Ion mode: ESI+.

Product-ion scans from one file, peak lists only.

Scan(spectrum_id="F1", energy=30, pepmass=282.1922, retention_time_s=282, peaks=[(150.077,1.00)])

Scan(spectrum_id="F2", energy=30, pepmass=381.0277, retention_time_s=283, peaks=[(212.999,1.00),(226.845,0.09)])

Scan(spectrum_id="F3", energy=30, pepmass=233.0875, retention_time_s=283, peaks=[(84.081,0.03),(96.922,0.03),(162.055,0.05),(190.086,0.09),(226.855,0.06),(233.087,1.00)])

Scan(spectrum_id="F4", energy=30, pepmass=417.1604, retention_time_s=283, peaks=[(136.048,0.19),(172.059,0.84),(212.974,0.09),(226.842,0.07),(226.852,0.17),(226.858,0.04),(280.963,0.04),(304.102,1.00),(348.950,0.05)])

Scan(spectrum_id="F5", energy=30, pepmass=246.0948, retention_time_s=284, peaks=[(62.982,0.13),(114.066,0.07),(147.998,0.11),(158.019,0.44),(159.003,0.16),(201.025,0.03),(226.852,0.10),(228.072,0.04),(228.085,0.03),(246.095,1.00)])

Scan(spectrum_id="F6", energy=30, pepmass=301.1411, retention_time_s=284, peaks=[(88.997,0.01),(120.987,0.02),(147.002,0.02),(165.013,0.36),(188.068,0.02),(226.841,0.03),(226.846,0.03),(226.849,0.03),(226.856,0.04),(240.232,0.02),(301.141,1.00)])

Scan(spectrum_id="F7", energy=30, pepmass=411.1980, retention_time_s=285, peaks=[(182.079,1.00),(226.855,0.06),(411.196,0.16)])

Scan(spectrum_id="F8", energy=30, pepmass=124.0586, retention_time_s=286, peaks=[(80.050,0.03),(81.053,0.04),(83.060,0.11),(96.044,0.05),(97.076,0.04),(107.032,0.08),(124.058,1.00)])

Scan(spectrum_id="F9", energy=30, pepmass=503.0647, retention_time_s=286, peaks=[(104.992,0.07),(116.992,0.06),(221.003,0.11),(226.842,0.11),(226.858,0.07),(259.045,0.28),(435.078,1.00),(503.065,0.07)])

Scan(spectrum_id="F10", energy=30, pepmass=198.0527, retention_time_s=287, peaks=[(136.073,0.09),(198.053,1.00)])

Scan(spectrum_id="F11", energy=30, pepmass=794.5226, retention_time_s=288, peaks=[(90.055,0.16),(132.077,1.00),(226.845,0.09),(226.849,0.12),(226.852,0.22)])

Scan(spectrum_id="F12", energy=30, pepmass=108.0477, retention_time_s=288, peaks=[(44.050,0.96),(81.045,0.05),(108.048,1.00)])

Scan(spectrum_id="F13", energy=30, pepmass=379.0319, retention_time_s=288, peaks=[(114.066,1.00),(136.048,0.36),(203.082,0.19),(226.843,0.19),(226.849,0.29),(226.860,0.08),(379.032,0.49)])

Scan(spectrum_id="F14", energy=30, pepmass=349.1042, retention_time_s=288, peaks=[(173.071,1.00),(349.103,0.37)])

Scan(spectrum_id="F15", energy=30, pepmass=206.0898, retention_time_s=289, peaks=[(74.071,0.34),(93.042,0.12),(136.037,1.00),(188.092,0.15),(206.090,0.70)])

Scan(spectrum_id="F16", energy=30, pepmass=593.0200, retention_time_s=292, peaks=[(87.977,0.11),(89.060,0.08),(181.991,0.06),(212.999,0.16),(226.839,0.16),(226.856,0.26),(234.981,1.00),(403.009,0.21),(424.992,0.62),(593.020,0.31)])

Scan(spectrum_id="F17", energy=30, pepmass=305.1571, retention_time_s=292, peaks=[(58.065,0.08),(91.054,0.33),(92.058,0.10),(213.241,0.09),(226.853,0.19),(305.156,1.00)])

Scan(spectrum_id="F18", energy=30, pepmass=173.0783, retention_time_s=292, peaks=[(70.065,0.43),(95.060,0.02),(137.071,0.02),(155.082,0.04),(173.079,1.00)])

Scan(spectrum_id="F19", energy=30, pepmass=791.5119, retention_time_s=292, peaks=[(83.060,0.26),(129.066,1.00),(226.842,0.05),(226.859,0.03),(791.511,0.08)])

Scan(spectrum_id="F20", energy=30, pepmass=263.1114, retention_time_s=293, peaks=[(226.852,0.21),(263.112,1.00)])

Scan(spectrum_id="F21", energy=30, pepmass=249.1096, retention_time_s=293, peaks=[(136.048,0.11),(226.854,0.14),(249.110,1.00)])

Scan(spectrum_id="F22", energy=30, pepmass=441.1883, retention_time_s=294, peaks=[(226.844,0.58),(226.861,0.21),(380.389,0.18),(441.183,1.00)])

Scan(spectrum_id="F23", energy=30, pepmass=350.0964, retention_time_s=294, peaks=[(173.070,0.04),(174.074,0.08),(174.091,0.05),(176.091,0.03),(226.846,0.12),(228.089,0.15),(229.097,0.06),(230.095,0.04),(231.059,0.05),(232.062,0.06),(233.053,0.33),(259.053,0.04),(260.057,0.07),(261.048,0.41),(262.073,0.08),(263.063,0.54),(289.080,0.02),(315.060,0.03),(333.071,0.03),(350.097,1.00)])

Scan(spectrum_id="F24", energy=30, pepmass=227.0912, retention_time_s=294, peaks=[(84.081,1.00),(121.065,0.90),(124.087,0.53),(196.071,0.43),(209.092,0.40)])

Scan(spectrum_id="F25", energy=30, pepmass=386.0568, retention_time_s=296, peaks=[(226.843,0.17),(226.858,0.08),(386.057,1.00)])

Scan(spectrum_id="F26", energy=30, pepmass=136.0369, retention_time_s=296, peaks=[(91.054,1.00),(92.047,0.22),(109.076,0.13),(119.049,0.20)])

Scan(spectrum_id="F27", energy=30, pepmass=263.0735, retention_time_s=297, peaks=[(84.081,0.05),(226.849,0.27),(226.856,0.07),(263.074,1.00)])

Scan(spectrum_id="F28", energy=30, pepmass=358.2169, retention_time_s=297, peaks=[(70.065,0.13),(114.066,0.06),(115.070,0.05),(124.075,0.05),(142.086,0.05),(152.070,0.06),(153.074,0.06),(229.155,0.05),(230.158,0.06),(358.216,1.00)])

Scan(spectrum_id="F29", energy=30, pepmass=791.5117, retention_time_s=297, peaks=[(83.061,0.23),(129.066,1.00),(226.845,0.09),(791.509,0.07)])

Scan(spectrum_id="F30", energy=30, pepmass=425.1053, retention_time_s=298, peaks=[(226.849,0.57),(234.982,0.16),(249.073,0.78),(365.193,0.14),(380.389,0.82),(425.105,1.00)])

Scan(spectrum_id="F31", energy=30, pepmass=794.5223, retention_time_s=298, peaks=[(90.055,0.16),(132.077,1.00),(226.841,0.05),(226.845,0.03),(226.858,0.05)])

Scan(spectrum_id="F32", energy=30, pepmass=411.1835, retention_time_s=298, peaks=[(226.842,0.04),(226.857,0.03),(411.184,1.00)])

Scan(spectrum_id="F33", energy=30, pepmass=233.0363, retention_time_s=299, peaks=[(58.065,0.20),(84.081,0.29),(114.066,0.10),(125.015,0.11),(162.055,0.21),(163.031,0.13),(177.010,0.14),(190.086,0.29),(191.026,0.16),(205.042,0.18),(226.845,0.23),(233.037,1.00)])

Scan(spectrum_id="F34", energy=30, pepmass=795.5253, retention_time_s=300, peaks=[(90.055,0.15),(132.077,1.00),(133.080,0.09),(226.845,0.10)])

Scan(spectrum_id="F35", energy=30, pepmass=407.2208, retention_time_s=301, peaks=[(85.028,0.15),(151.048,0.18),(216.089,0.16),(226.849,0.03),(227.128,0.04),(231.077,0.05),(231.113,1.00),(245.092,0.12),(279.107,0.04),(407.221,0.20)])

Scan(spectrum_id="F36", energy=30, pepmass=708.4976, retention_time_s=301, peaks=[(226.846,0.11),(327.078,0.12),(383.141,0.10),(439.203,0.15),(495.265,0.27),(551.328,0.17),(607.390,0.09),(663.453,0.27),(708.500,1.00)])

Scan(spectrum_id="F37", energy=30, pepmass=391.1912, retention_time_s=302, peaks=[(135.074,1.00),(149.023,0.08),(214.074,0.08),(215.081,0.77),(215.118,0.08),(226.838,0.07),(226.849,0.14),(226.855,0.17),(229.097,0.51),(263.133,0.36),(391.192,0.20)])

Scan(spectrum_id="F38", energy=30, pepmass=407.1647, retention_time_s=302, peaks=[(85.028,0.13),(151.048,0.51),(216.089,0.18),(226.849,0.03),(226.853,0.03),(229.097,0.07),(230.101,0.04),(231.113,1.00),(245.092,0.19),(279.106,0.12)])

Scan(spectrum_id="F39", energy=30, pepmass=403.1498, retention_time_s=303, peaks=[(87.977,0.08),(129.018,0.04),(212.999,0.36),(226.840,0.10),(226.847,0.15),(226.856,0.15),(227.118,1.00),(234.981,0.62),(298.273,0.03),(339.172,0.06),(403.147,0.47)])

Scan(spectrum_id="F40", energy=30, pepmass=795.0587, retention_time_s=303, peaks=[(169.986,1.00),(226.846,0.19),(295.001,0.43),(420.015,0.18),(545.030,0.25),(670.045,0.20),(795.059,0.12)])

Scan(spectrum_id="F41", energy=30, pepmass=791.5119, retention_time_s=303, peaks=[(83.060,0.26),(129.066,1.00),(226.843,0.05),(226.845,0.11),(791.508,0.08)])

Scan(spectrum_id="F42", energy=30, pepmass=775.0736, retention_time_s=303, peaks=[(148.004,1.00),(150.000,0.17),(226.849,0.56),(273.019,0.33),(275.015,0.09),(398.033,0.12),(400.029,0.14),(523.049,0.15),(525.045,0.37),(650.059,0.08),(775.078,0.21)])

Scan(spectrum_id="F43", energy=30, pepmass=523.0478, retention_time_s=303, peaks=[(58.067,0.03),(148.004,1.00),(226.842,0.06),(226.846,0.06),(226.849,0.06),(226.858,0.04),(270.315,0.03),(273.019,0.17),(398.033,0.40)])

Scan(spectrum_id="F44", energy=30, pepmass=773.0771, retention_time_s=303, peaks=[(148.004,1.00),(226.843,0.07),(226.849,0.07),(273.019,0.42),(398.033,0.23),(523.048,0.48),(648.062,0.11),(773.077,0.27)])

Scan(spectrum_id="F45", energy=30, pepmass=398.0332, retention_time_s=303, peaks=[(100.076,0.04),(148.004,1.00),(149.023,0.29),(160.076,0.08),(161.079,0.07),(169.986,0.29),(222.149,0.04),(226.839,0.09),(226.843,0.12),(226.849,0.24),(226.855,0.16),(226.858,0.10),(266.032,0.06),(273.019,0.23),(337.111,0.05),(352.358,0.08)])

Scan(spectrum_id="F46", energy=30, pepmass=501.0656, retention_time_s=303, peaks=[(108.011,0.03),(126.022,1.00),(226.840,0.04),(226.843,0.15),(226.849,0.11),(226.855,0.10),(226.860,0.07),(251.036,0.37),(376.051,0.10)])

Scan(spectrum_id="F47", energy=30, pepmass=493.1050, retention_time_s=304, peaks=[(118.061,1.00),(226.838,0.09),(226.849,0.38),(226.856,0.18),(243.076,0.26)])

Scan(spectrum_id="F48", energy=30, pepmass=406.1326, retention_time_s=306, peaks=[(85.028,0.03),(118.061,0.05),(214.073,0.08),(215.077,0.10),(226.846,0.07),(226.850,0.07),(226.854,0.06),(226.856,0.03),(229.097,0.51),(230.101,1.00),(230.137,0.05),(406.132,0.64)])

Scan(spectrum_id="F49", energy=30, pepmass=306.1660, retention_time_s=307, peaks=[(60.044,0.43),(72.081,0.30),(74.060,0.72),(84.044,0.20),(86.096,0.28),(102.055,0.17),(107.086,0.23),(109.065,0.72),(116.071,0.34),(118.086,0.28),(122.027,0.46),(132.102,0.22),(147.076,0.26),(149.096,0.29),(159.113,0.25),(161.092,0.60),(167.107,0.19),(175.071,0.32),(189.087,0.86),(205.118,0.48),(288.155,0.19),(306.165,1.00)])

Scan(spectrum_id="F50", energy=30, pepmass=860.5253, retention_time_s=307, peaks=[(134.057,0.01),(226.849,0.04),(775.473,0.07),(860.525,1.00)])

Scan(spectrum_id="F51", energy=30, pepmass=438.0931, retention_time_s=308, peaks=[(199.022,0.04),(226.849,0.06),(262.061,0.63),(438.093,1.00)])

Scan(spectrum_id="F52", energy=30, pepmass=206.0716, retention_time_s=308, peaks=[(74.071,0.03),(116.053,0.02),(121.089,0.02),(129.070,0.02),(131.086,0.03),(132.042,0.03),(145.084,0.05),(146.060,0.05),(157.065,0.03),(160.076,0.05),(161.079,0.04),(162.053,0.04),(188.092,0.04),(188.107,0.05),(206.072,1.00)])

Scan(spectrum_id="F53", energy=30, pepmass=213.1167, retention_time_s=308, peaks=[(84.081,0.19),(167.118,0.10),(170.084,0.18),(198.079,1.00)])

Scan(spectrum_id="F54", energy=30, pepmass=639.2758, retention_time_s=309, peaks=[(71.031,0.07),(203.070,1.00),(226.841,0.25),(226.858,0.20),(463.243,0.31),(639.276,1.00)])

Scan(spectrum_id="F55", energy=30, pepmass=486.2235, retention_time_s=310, peaks=[(54.025,0.06),(226.849,0.27),(486.224,1.00)])

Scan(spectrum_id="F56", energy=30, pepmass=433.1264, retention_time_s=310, peaks=[(73.029,0.03),(85.029,0.15),(113.023,0.03),(141.018,0.03),(143.007,0.35),(144.011,0.21),(179.044,0.03),(180.047,0.04),(197.054,0.18),(198.058,0.23),(208.042,0.05),(221.074,0.03),(224.055,0.04),(225.049,0.49),(226.052,0.71),(226.841,0.05),(226.852,0.12),(226.857,0.05),(239.084,0.04),(256.091,0.03),(257.094,0.06),(433.127,1.00)])

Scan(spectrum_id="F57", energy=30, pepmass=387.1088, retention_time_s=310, peaks=[(123.055,0.12),(150.053,1.00),(226.849,0.18),(342.086,0.52),(387.108,0.76)])

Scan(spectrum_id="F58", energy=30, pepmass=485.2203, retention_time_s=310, peaks=[(53.914,0.05),(84.081,0.02),(148.004,0.01),(226.840,0.02),(226.849,0.06),(485.220,1.00)])

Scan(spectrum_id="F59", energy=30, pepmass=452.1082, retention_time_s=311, peaks=[(123.042,0.02),(176.024,0.02),(187.076,0.03),(192.019,0.14),(199.022,0.05),(209.057,0.03),(226.837,0.02),(226.854,0.08),(245.034,0.04),(276.076,0.26),(299.074,0.03),(452.108,1.00)])

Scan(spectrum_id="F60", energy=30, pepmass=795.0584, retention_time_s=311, peaks=[(132.077,0.11),(169.986,1.00),(226.840,0.26),(226.858,0.26),(226.871,0.04),(295.000,0.46),(420.015,0.16),(545.030,0.27),(670.044,0.23),(795.058,0.11)])

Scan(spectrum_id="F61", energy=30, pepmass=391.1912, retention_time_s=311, peaks=[(135.074,1.00),(153.085,0.04),(176.100,0.03),(214.073,0.17),(215.081,0.31),(226.844,0.04),(229.097,0.98),(263.133,0.34),(391.193,0.10)])

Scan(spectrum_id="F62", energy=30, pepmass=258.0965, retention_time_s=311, peaks=[(57.034,0.03),(85.028,0.03),(109.051,0.93),(126.077,1.00),(133.050,0.04),(138.052,0.13),(143.031,0.09),(155.068,0.16),(155.081,0.03),(171.063,0.69),(199.107,0.05),(241.093,0.06),(258.095,0.74)])

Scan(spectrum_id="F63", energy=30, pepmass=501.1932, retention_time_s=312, peaks=[(226.849,0.11),(226.856,0.04),(273.082,1.00),(501.193,0.29)])
